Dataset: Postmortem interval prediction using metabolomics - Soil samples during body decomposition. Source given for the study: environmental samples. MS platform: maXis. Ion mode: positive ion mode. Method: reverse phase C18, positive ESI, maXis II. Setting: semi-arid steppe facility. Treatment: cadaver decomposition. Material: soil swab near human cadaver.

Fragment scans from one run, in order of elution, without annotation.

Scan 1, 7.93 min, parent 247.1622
strong (>30%): 124.086
medium (5-30%): 247.165 124.066 124.029 99.068 165.111 211.134 203.179 202.116 167.104 163.118
weak (<5%): 138.972

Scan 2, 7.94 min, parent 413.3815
strong (>30%): 95.086 185.137 411.368 120.081 213.160 411.351 234.135 367.368 393.349 193.162 159.118 174.138 133.087 231.175 163.103 173.135 375.333 384.290 398.320 81.071 157.108 242.207 395.178 229.198 411.282 147.119 177.175 188.157

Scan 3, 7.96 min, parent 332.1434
strong (>30%): 149.061
medium (5-30%): 150.047 256.197 330.280 284.130 313.262 204.101 272.201 314.289 260.160 208.204

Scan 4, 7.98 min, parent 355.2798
strong (>30%): 355.282 331.285 331.303
medium (5-30%): 315.289 353.288 111.082 119.065 215.177 332.319 249.194 145.073 331.249 198.092 293.289 341.299 295.280 313.279 321.322 242.192 321.277 353.254 203.180 215.154 296.267 332.293 337.222 281.158 284.101

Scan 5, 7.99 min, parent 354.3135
strong (>30%): 354.316 331.302
medium (5-30%): 332.306 127.093 231.144 175.111 185.154 247.213 191.141 335.273 299.206 349.305 311.278 112.082 277.206 253.273 333.306 335.300 183.100 79.024 270.190 352.331 231.211 352.237 131.079 315.299 313.301 237.206

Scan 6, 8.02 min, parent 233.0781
strong (>30%): 233.078
medium (5-30%): 137.032
weak (<5%): 156.182

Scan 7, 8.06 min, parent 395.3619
strong (>30%): 393.353 133.105 105.071 288.277 111.082 161.133 123.121 255.223 379.283 337.105 241.161 134.107 164.101 233.068
medium (5-30%): 252.190 109.084 172.114 190.128 275.263 282.213 393.306 95.090 254.177 298.255 329.325 159.107 296.249 353.250

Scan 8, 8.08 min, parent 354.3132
strong (>30%): 331.299 101.029 352.288 352.197 109.091 131.097 339.162 221.186
medium (5-30%): 107.086 128.095 332.294 242.190 313.266 313.293 253.167 230.096 333.250 335.212 295.246 349.306

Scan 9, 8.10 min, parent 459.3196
strong (>30%): 459.319 457.374 457.334
medium (5-30%): 439.344 175.145 411.359 440.348 425.313 430.304 456.418 281.217 423.224 109.106 177.164 285.181 241.142 344.256 302.207 304.201 145.070 444.353 289.220 191.185 235.140 231.135 249.174 445.287 95.051

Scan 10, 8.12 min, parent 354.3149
strong (>30%): 354.311 331.266 331.301 349.318 291.981 309.308 95.020 131.094 332.301 124.085 222.130 335.183 352.222 97.095
medium (5-30%): 349.234 324.259 197.098 350.902 313.235 256.100 302.304 331.362 230.132 336.761

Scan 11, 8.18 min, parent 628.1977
strong (>30%): 371.102 355.069 299.064 223.062 372.104 225.041 445.117 373.092
medium (5-30%): 224.066 285.004 297.073 625.465 337.104 356.073 359.000 357.062 359.036 298.086 341.020 305.139 317.182 439.324 484.349 446.115 358.059 282.013 207.028 287.016

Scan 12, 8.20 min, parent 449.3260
strong (>30%): 434.374 429.359 166.096 397.151 447.372 218.144 139.111 191.137 317.241 121.103 333.277 409.233 233.072 248.159 285.242 225.186 329.254 305.255 336.264 363.311 165.077 219.105 312.268 401.366 433.057 447.288 275.227 433.102

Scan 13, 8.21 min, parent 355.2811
strong (>30%): 331.303 313.291
medium (5-30%): 353.297 309.300 332.293 161.093 253.256 113.081 338.286 351.319 231.203 283.140 285.174 309.266 168.080 308.276 332.232 285.975 331.205 279.238 173.098 318.301 310.254 270.223 312.270

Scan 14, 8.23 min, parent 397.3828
strong (>30%): 147.117 193.213 123.112 85.103 109.096 93.060 261.251 122.110 97.100 165.158 133.067 162.131 255.179 189.155 314.250 214.142 95.050 275.254 195.211 395.149 328.310 338.118 165.071 395.316 291.192 395.337 263.235 233.213

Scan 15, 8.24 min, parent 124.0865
strong (>30%): 124.088
medium (5-30%): 124.058
weak (<5%): 123.107 123.512

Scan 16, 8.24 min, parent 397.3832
strong (>30%): 189.164 109.095 163.140 395.332 203.180 123.048 215.143 100.020 147.114 289.274 181.118 171.114 175.154 239.175 179.139 81.072 335.243 121.070 165.157 176.136 221.138 285.236 141.092 244.226 366.302 149.048 313.300
medium (5-30%): 139.141

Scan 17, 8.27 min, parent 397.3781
strong (>30%): 397.384 113.131 161.132 177.169 241.205 175.148 299.263
medium (5-30%): 135.121 225.147 289.248 327.291 91.055 287.271 301.276 380.290 243.203 381.319 215.184 233.235 384.823 213.134 300.283 157.098 395.329 395.362 150.125 315.296 241.161

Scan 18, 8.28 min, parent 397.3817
strong (>30%): 397.380 395.361 91.060 177.166 109.100
medium (5-30%): 177.130 81.072 299.158 243.200 133.099 217.199 299.264 161.103 176.147 135.115 159.101 319.179 395.322 164.150 381.300 297.236 193.162 185.124 215.177 149.135 189.163 153.134 273.261

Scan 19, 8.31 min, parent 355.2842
strong (>30%): 272.234 353.216 285.236 295.203
medium (5-30%): 340.177 230.110 217.061 110.110 313.302 291.138 329.271 338.272 338.170 139.141 337.352 273.232 238.871

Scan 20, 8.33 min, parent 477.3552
strong (>30%): 477.351
medium (5-30%): 475.369 455.353 371.101 268.168 459.411 299.050 298.076 355.051 355.079 127.114 156.992 280.952 475.301 207.174 300.077 155.107 449.103
weak (<5%): 233.065 337.093 239.202 365.285 369.197 438.376 332.203 270.956 363.167 435.515

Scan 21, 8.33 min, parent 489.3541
strong (>30%): 489.347 233.112 487.362
medium (5-30%): 234.118 487.323 269.226 235.130 350.238 147.118 209.074 87.039 277.147 317.272 334.234 487.432 193.155 487.064 235.087 283.156 486.359 234.042 263.275 487.127 230.156 238.171 449.328 233.063 178.914

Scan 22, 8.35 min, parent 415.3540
strong (>30%): 415.354
medium (5-30%): 413.266
weak (<5%): 398.346 397.339 413.334 175.109 197.125 227.182 201.165 161.132 413.378 199.145 239.184 203.140 271.200 139.147 187.155 97.067 194.214 301.113 399.338 163.157 93.070 173.141 233.223 397.294 95.062 123.120

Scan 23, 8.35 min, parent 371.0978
strong (>30%): 147.065 355.072 299.063
medium (5-30%): 241.164 111.046 356.044 369.309 101.048 285.004 286.003 355.019 259.197 369.269 113.116 129.056 203.132 157.088 100.073 303.010 183.163 250.972 356.069 268.978 242.152 259.150 266.990 356.996 357.069

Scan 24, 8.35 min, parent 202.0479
strong (>30%): 202.046
medium (5-30%): 187.109

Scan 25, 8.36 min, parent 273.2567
strong (>30%): 164.153 163.129 190.121 149.126 189.107 163.147 95.085 121.101 217.206 192.151 203.165 271.168

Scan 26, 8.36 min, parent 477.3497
strong (>30%): 477.348
medium (5-30%): 371.116 475.382 355.041 299.053 242.187 430.349 437.338 429.350 195.135 234.094 226.042 266.991 439.298 171.090 125.129 225.034 281.017 355.301 474.410 254.197 433.338 191.175 339.237 185.082 447.324 301.061 338.071

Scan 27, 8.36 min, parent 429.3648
strong (>30%): 427.360 219.173 281.198 411.347 254.213 393.354 427.298 135.090 272.240 253.196 427.273 211.138 340.320 411.405 285.852 107.086 314.253 167.125 207.203 284.222 412.732 357.272 413.332 171.112 123.085 270.207 275.278 251.239

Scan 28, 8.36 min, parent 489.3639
strong (>30%): 233.104 489.362
medium (5-30%): 487.348 235.128 133.072 236.128 212.128 277.155 184.115 255.159 351.244 173.071 333.240 101.075 161.096 233.239 247.167 451.318 172.100 217.103 470.172 403.377 487.146 256.171 443.329 275.164 235.156 331.248

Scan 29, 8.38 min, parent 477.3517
strong (>30%): 477.353
medium (5-30%): 475.333 475.367 342.143 95.081 219.191 233.057 224.091 226.169 371.122 383.212 109.066 347.292 107.087 342.288 220.161 268.052 444.351 250.228 417.282 474.333 475.256 279.191 160.087 283.214 311.214 317.184 345.191

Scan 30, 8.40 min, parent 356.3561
strong (>30%): 338.321 284.236 244.204 303.241 244.183 316.144 322.329 272.174 354.192 171.104 340.268 281.246 269.278 268.269 114.070 222.032 124.110 340.313
medium (5-30%): 282.220 139.147 202.167

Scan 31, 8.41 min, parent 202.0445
strong (>30%): 202.047
medium (5-30%): 149.065

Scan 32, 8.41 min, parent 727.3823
strong (>30%): 337.104
medium (5-30%): 724.387 338.109 723.386 725.387
weak (<5%): 337.154 339.083 338.063 725.536 568.525 568.483 453.328 339.112 259.210 724.262 423.323 399.243 423.379 159.057 401.197 667.313 98.013 366.146 421.210 407.221 673.570 397.294 455.210

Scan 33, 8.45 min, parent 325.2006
strong (>30%): 325.202
medium (5-30%): 221.225 159.124 267.257 323.128 323.303
weak (<5%): 290.293 281.283 168.096 271.124

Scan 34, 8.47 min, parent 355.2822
strong (>30%): 355.281
medium (5-30%): 222.049 254.291 353.295 97.094 353.318 125.096 273.103 338.332 300.251 314.217 321.309

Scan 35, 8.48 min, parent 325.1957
strong (>30%): 325.197
medium (5-30%): 323.303 323.333

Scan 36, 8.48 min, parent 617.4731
strong (>30%): 617.477 615.478 319.219
medium (5-30%): 409.346 320.219 252.115 289.918 486.321 331.160 337.213 560.281 191.053 221.189 297.250 163.104 318.175 225.173 338.107 175.154 335.224 411.323 411.366 93.066 231.204 337.199 452.196 271.266 419.329

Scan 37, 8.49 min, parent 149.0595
strong (>30%): 149.061
medium (5-30%): 109.079

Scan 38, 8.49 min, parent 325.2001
strong (>30%): 307.227 124.085 323.319 221.097 221.070 294.210 289.189 280.921

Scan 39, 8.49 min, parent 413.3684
strong (>30%): 413.365 411.349 213.135 221.224 299.176 192.185 393.345 395.366 397.363 159.123 396.348
medium (5-30%): 177.122 239.165 159.100 217.166 119.081 201.143 185.125 189.127 411.143 411.285 163.080 163.104 95.047 97.060 395.324 161.118 274.221

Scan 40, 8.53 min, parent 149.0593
strong (>30%): 149.061 149.099
medium (5-30%): 147.983 148.075

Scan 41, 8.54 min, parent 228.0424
strong (>30%): 125.105 149.064 89.030 209.168

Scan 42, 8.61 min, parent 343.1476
strong (>30%): 163.073
medium (5-30%): 105.037 164.084 105.020 341.076 190.074 341.348 341.249 171.109 164.048 240.044
weak (<5%): 206.178 336.834 164.893

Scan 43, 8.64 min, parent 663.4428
strong (>30%): 551.324 495.268 383.134 327.072 439.193 607.383
medium (5-30%): 496.277 440.192 552.323 608.388 495.193 440.150 660.445 384.132 496.207 337.104 366.126 396.368 328.091 495.141 497.263 444.326 609.393 351.092 383.217 437.299 351.212 373.070

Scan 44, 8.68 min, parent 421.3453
strong (>30%): 421.340 217.159
medium (5-30%): 173.133 180.991 199.002 218.152 231.232 267.214 218.165 95.065 199.136 403.323 214.178 142.137 297.251 149.020 203.144 299.223 159.102 170.098 257.187 175.116 249.213 255.203 217.084 231.172 237.006 109.066

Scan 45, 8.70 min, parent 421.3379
strong (>30%): 217.160
medium (5-30%): 218.157 255.066 365.212 187.153 173.126 176.116 171.118 405.334 159.114 89.054 217.122 273.229 215.181 286.280 419.273 419.353 180.988 367.157 269.226 311.126 228.120 215.127 176.153 235.114 283.221 338.252 369.349

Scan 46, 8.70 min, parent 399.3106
strong (>30%): 399.309
medium (5-30%): 231.168 380.340 148.127 209.115 160.109 345.221 235.186 157.108 251.113 397.415 397.350 196.116 258.198 397.283 397.315

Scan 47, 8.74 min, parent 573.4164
strong (>30%): 573.411 317.179 319.187
medium (5-30%): 365.121 337.105 365.148 570.416 516.430 570.441 184.105 261.111 279.198 571.411 318.183 422.291 160.132 554.400 277.187 413.376 556.494 570.313 148.072 338.112 232.125 297.240 273.188 280.232 297.206

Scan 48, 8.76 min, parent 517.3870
strong (>30%): 233.114 235.131 515.334 195.100
medium (5-30%): 171.132 515.393 196.148 498.400 296.205 319.210 249.153 234.118 238.111 360.206 351.327 433.367 500.417 372.263 151.156 173.047 177.130 162.864 189.113 307.157 153.118 196.110 393.326 317.279

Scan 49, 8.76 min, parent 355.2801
strong (>30%): 355.281
medium (5-30%): 211.133 167.130 95.079 353.271 311.334 321.336
weak (<5%): 86.017

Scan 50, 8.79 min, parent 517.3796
strong (>30%): 517.381 233.109
medium (5-30%): 515.384 235.133 234.127 171.145 241.129 251.145 361.009 174.077 161.132 234.105 104.983 296.188 125.093 176.116 212.137 289.271 503.092 228.142 379.339 473.391 498.379 502.452 312.260 450.398 291.933 364.823

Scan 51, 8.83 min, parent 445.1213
strong (>30%): 359.022 429.088 342.996 443.316 360.019 303.290
medium (5-30%): 389.179 431.056 179.141 220.222 247.236 157.053 430.082 315.093 407.359 360.051 427.323 137.130 225.041 167.049 196.971 179.053 326.004 302.275 173.102 163.144 341.033 386.330
